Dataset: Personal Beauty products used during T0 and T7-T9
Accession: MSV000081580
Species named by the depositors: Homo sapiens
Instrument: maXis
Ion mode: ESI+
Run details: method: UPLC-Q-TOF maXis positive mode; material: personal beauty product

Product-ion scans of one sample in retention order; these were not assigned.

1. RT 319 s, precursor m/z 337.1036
strong (>30%): 80.949 119.093 125.034 147.121 337.106
medium (5-30%): 298.063 316.913 319.277 320.298 320.344 335.226

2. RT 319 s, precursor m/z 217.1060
strong (>30%): 184.054 196.087 197.007 217.102
medium (5-30%): 200.198

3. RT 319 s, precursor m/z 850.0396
strong (>30%): 299.926 326.975 368.975 404.991 418.846 456.858 456.951 464.123 469.823 562.126 675.992 700.714 747.723 767.106 807.994 809.003 810.026 850.040

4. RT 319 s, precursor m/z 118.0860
strong (>30%): 118.087
medium (5-30%): 99.046

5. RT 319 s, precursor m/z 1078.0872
strong (>30%): 157.084 157.110 610.306
medium (5-30%): 140.068 154.095 156.810 158.087 278.203 281.319 285.879 599.112 652.948 749.076 793.998 917.797 944.023 952.858 958.592

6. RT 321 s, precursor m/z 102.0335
strong (>30%): 79.016 80.023 88.023 97.028
medium (5-30%): 79.050 82.020

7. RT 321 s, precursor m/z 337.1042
strong (>30%): 158.084 188.962 217.085 217.961 234.914 243.039 319.290 337.103
medium (5-30%): 151.016 237.073 259.118 334.338 334.709 334.800 335.182

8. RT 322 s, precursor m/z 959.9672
strong (>30%): 154.091 204.002 207.063 264.962 384.092 427.203 565.114 591.748 636.990 641.408 657.385 672.858 693.146 733.004 850.655 879.970 942.845 948.329

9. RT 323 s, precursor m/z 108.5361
strong (>30%): 87.003 93.963 96.008 96.040

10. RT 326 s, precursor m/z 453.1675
strong (>30%): 101.096 257.061 281.019 346.881 382.955 397.223 399.040 409.190 411.207 413.258 414.856 453.164
medium (5-30%): 233.029 329.293

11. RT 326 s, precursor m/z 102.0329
strong (>30%): 79.023 88.023 97.025
medium (5-30%): 81.099

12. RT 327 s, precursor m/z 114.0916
strong (>30%): 114.091
medium (5-30%): 114.234 114.428

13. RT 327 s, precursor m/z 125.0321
strong (>30%): 102.032

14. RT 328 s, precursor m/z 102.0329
strong (>30%): 87.881 88.024 97.025

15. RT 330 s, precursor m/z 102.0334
strong (>30%): 79.015 79.034 88.024 97.029
medium (5-30%): 78.958 84.957 91.114 95.908

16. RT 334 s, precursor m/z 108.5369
strong (>30%): 87.007 87.037 96.009 98.864

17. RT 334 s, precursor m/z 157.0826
strong (>30%): 157.084 157.126

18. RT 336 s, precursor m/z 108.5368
strong (>30%): 87.003 89.506 98.512
medium (5-30%): 88.616 96.455 97.513 99.843 105.015 105.239
weak (<5%): 105.521

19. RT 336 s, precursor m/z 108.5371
strong (>30%): 98.511
medium (5-30%): 97.517 98.012 98.372 98.471 98.568 98.795 100.336

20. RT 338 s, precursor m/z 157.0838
strong (>30%): 95.084 134.006 139.109 157.084

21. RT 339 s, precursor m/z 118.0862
strong (>30%): 118.087
medium (5-30%): 104.009

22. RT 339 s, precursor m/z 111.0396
strong (>30%): 79.016 87.007 88.021 89.023 96.008 97.030 108.017 111.036

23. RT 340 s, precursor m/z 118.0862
strong (>30%): 118.086

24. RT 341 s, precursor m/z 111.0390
strong (>30%): 79.014 88.002 88.023 96.009 97.032 99.013 100.010
medium (5-30%): 98.067

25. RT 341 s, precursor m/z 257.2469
strong (>30%): 141.124 190.035 240.015 240.150

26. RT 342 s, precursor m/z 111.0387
strong (>30%): 79.017 87.003 88.023 96.011 97.027 99.013 99.946
medium (5-30%): 105.003 108.056 111.042

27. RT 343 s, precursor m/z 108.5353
strong (>30%): 84.928 87.002 87.929 90.947 96.011
medium (5-30%): 98.929

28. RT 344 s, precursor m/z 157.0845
strong (>30%): 90.977 139.959 157.084

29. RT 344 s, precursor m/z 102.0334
strong (>30%): 79.018 88.023 97.029 100.039
medium (5-30%): 84.970

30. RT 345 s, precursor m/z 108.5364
strong (>30%): 87.003 95.010 97.876 98.012 105.013
medium (5-30%): 97.988

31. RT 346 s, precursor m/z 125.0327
strong (>30%): 88.954 106.946 116.028

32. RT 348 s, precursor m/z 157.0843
strong (>30%): 102.968 112.062 131.044 139.074 140.960 157.080
medium (5-30%): 124.998

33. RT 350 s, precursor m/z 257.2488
strong (>30%): 163.130 192.957 204.886 211.208 231.989 236.951 239.128 241.297 244.980 257.251

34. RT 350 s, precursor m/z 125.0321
strong (>30%): 84.959 107.870 113.052 125.032

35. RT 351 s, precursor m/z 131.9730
strong (>30%): 88.022 100.026 111.019 113.964 131.973
medium (5-30%): 112.121

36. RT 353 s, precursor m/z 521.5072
strong (>30%): 218.919 248.872 254.143 303.181 356.961 408.788 415.123 428.918 433.951 452.863 455.821 460.843 484.185 498.524 507.500 507.983 517.919 519.110

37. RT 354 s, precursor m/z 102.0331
strong (>30%): 79.019 88.026 97.028
medium (5-30%): 90.933 91.030 92.038 98.030

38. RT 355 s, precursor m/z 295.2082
strong (>30%): 100.071 128.114 147.118 151.075 179.010 226.173 230.885 236.006 237.018 238.833 261.112 272.841 277.819 279.242 290.197 292.919

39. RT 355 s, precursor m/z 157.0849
strong (>30%): 157.084
medium (5-30%): 116.929

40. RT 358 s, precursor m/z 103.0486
strong (>30%): 82.020 84.959 88.022 100.034 103.050

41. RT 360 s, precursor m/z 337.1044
strong (>30%): 125.030 129.047 207.982 337.100
medium (5-30%): 139.046 173.053 192.985 239.236 253.897 256.717 258.805 300.939 307.046 323.286
weak (<5%): 322.104

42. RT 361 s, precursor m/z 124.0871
strong (>30%): 90.525 91.026 101.531 107.842 124.090

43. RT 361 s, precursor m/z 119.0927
strong (>30%): 91.400
medium (5-30%): 80.972

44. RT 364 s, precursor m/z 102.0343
strong (>30%): 79.018 88.024
medium (5-30%): 80.110 91.028 97.026

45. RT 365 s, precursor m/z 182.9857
strong (>30%): 89.939 102.944 133.916 141.956 159.969 172.083

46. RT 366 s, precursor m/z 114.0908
strong (>30%): 114.092
medium (5-30%): 113.984 114.064
weak (<5%): 114.134

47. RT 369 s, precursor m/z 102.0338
strong (>30%): 79.017 88.022 97.027
medium (5-30%): 92.122

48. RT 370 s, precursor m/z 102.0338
strong (>30%): 79.017 88.023 97.028
medium (5-30%): 92.040 98.032 100.030

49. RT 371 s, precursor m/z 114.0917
strong (>30%): 114.092
medium (5-30%): 102.506

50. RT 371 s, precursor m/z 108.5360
strong (>30%): 87.003 89.967

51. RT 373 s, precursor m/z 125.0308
strong (>30%): 90.020 101.028 106.006 125.032

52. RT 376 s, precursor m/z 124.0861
strong (>30%): 81.015 88.019 91.024 92.027 97.024 124.085

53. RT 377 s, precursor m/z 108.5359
strong (>30%): 86.007 87.003 96.011 98.854
medium (5-30%): 98.981

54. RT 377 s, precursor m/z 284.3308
strong (>30%): 139.149 167.807 282.336 284.330
medium (5-30%): 100.990 218.040 218.175 254.128 259.979

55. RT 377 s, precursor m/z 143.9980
strong (>30%): 100.030 102.032 113.037 120.979 121.963 128.021

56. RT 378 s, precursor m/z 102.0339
strong (>30%): 88.022 97.028
medium (5-30%): 79.018 98.024

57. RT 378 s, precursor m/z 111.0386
strong (>30%): 79.018 87.003 88.023 90.012 96.007 97.029 98.018 99.013 100.075 102.030 111.036
medium (5-30%): 98.913 98.994

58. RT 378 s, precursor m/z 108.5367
strong (>30%): 86.007 87.003 89.965 96.011 98.016
medium (5-30%): 98.059

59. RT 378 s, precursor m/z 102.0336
strong (>30%): 79.018 88.023 97.027 100.029
medium (5-30%): 83.013

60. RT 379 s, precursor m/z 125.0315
strong (>30%): 125.030
medium (5-30%): 120.990

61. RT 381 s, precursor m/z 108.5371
strong (>30%): 89.504 97.522 98.511
medium (5-30%): 87.004 98.293 99.954

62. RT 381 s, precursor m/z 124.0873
strong (>30%): 91.032 100.033 124.086

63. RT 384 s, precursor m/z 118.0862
strong (>30%): 118.087
medium (5-30%): 99.944

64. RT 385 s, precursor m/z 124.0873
strong (>30%): 91.027 97.027 100.034 109.040 124.085
medium (5-30%): 118.075

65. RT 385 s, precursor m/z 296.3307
strong (>30%): 296.330
medium (5-30%): 90.977 97.101 120.922 127.110 182.842 225.196 226.950 234.122 234.977 256.870 272.968 275.220 280.196 280.901
weak (<5%): 133.102 222.128 294.210

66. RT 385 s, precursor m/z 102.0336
strong (>30%): 79.018 88.022 97.030
medium (5-30%): 97.044 100.031

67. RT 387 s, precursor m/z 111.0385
strong (>30%): 87.003 88.022 93.046 98.004

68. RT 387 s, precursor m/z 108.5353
strong (>30%): 86.006 89.472 89.504 98.012 98.512
medium (5-30%): 97.514 99.865

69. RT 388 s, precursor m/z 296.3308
strong (>30%): 296.332
medium (5-30%): 90.977 97.107 101.092 102.100 111.115 115.073 125.032 129.115 131.067 177.050 192.943 219.867 236.932 241.041 257.246 274.907 294.207

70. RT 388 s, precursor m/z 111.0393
strong (>30%): 87.003 90.003 92.938 97.028 99.012 99.026 100.012 102.030 107.011
medium (5-30%): 88.020 97.075 100.063

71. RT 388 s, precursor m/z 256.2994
strong (>30%): 256.299
medium (5-30%): 78.077 80.947 82.946 125.034 169.985 170.990 174.922 197.048 222.009 234.137

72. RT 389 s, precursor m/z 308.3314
strong (>30%): 207.065 231.145 266.913 286.823 308.333
medium (5-30%): 97.101 143.964 238.078 259.777 262.927 273.107 274.291 291.227
weak (<5%): 287.339

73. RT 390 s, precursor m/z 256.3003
strong (>30%): 81.068 183.192 188.774 256.303
medium (5-30%): 95.082 109.104 115.071 120.984 125.129 178.970 196.967 198.149 200.195 205.011 221.157 227.145 238.925

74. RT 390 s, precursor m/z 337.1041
strong (>30%): 125.032 215.048 279.152 294.220 295.189 296.168 312.961 319.288 337.105
medium (5-30%): 208.912 233.909 303.177 330.163 335.141
